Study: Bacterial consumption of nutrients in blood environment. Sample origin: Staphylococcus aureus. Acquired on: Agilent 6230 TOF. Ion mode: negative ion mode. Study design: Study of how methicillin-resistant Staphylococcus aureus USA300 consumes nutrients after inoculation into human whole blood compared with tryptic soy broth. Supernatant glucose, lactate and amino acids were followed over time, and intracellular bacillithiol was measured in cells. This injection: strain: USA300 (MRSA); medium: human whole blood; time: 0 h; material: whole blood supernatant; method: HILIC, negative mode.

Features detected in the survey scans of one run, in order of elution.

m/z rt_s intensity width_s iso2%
791.102 115 1.2e4 4 -
643.284 115 1.1e4 9 -
693.121 115 1.1e4 4 -
369.168 115 1.1e4 5 -
765.375 116 4.0e4 16 -
671.135 116 3.7e4 10 -
779.390 116 3.5e4 14 -
387.079 116 3.5e4 32 -
566.205 116 3.2e4 6 -
344.102 116 2.8e4 9 -
502.179 116 2.3e4 12 -
766.388 116 2.2e4 18 -
780.405 116 1.9e4 20 -
525.212 116 1.8e4 9 -
762.305 116 1.6e4 5 -
617.273 116 1.5e4 10 -
560.205 116 1.4e4 5 -
488.159 116 1.3e4 9 -
355.998 116 1.3e4 7 -
546.213 116 1.2e4 9 -
672.156 116 1.0e4 5 -
369.073 117 3.5e4 9 -
258.984 117 3.0e4 13 -
323.063 117 2.8e4 7 -
389.075 117 2.5e4 5 -
793.409 117 1.9e4 17 -
686.324 117 1.8e4 23 -
352.090 117 1.7e4 7 -
521.093 117 1.7e4 11 -
316.101 117 1.5e4 19 -
324.083 117 1.4e4 8 -
249.964 117 1.3e4 36 -
403.096 117 1.3e4 5 -
529.122 118 3.5e4 8 -
152.993 118 3.1e4 19 -
329.060 118 3.0e4 9 -
219.035 118 2.9e4 16 -
351.070 118 2.8e4 16 -
425.037 118 2.2e4 10 -
649.154 118 2.0e4 10 -
